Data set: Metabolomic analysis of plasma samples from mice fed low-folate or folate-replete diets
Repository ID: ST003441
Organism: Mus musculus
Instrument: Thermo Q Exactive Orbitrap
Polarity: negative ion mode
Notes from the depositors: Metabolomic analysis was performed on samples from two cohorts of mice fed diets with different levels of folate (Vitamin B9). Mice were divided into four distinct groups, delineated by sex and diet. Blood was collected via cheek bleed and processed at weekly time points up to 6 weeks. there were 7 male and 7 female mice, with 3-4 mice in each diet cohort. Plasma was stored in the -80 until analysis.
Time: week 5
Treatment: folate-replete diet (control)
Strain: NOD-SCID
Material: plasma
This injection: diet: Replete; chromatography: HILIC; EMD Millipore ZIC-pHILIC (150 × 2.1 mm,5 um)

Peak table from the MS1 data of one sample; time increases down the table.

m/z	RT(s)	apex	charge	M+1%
294.766	623	2.5e4	-	-
398.974	623	2.5e4	-	-
163.025	623	2.1e4	-	-
188.940	624	1.2e5	-	-
175.025	624	8.1e4	-	-
254.907	624	3.6e4	-	-
359.881	624	3.4e4	-	-
274.881	624	2.8e4	-	-
319.900	624	2.3e4	-	-
272.019	624	2.3e4	-	-
280.904	625	9.8e4	-	-
222.008	625	9.1e4	-	-
168.991	625	2.6e4	-	-
93.002	625	2.2e4	-	-
139.002	625	2.1e4	-	-
148.034	627	1.4e5	-	-
234.933	627	4.4e4	-	-
175.955	627	2.5e4	-	-
518.851	627	2.2e4	-	-
93.019	627	2.2e4	-	-
194.940	628	1.9e5	-	-
260.024	628	3.2e4	-	-
336.899	629	2.6e5	-	-
298.914	629	1.3e5	-	-
320.897	629	9.3e4	-	-
156.955	629	9.2e4	-	-
140.979	629	7.2e4	-	-
246.930	629	5.0e4	-	-
460.974	629	4.4e4	-	-
313.005	629	3.8e4	-	-
176.930	629	3.1e4	-	-
210.914	629	3.0e4	-	-
310.878	629	2.8e4	-	-
200.174	629	2.5e4	-	-
238.901	629	2.4e4	-	-
99.009	630	1.9e5	-	-
134.974	630	1.3e5	-	-
468.960	630	6.5e4	-	-
244.906	630	6.3e4	-	-
380.864	630	5.8e4	-	-
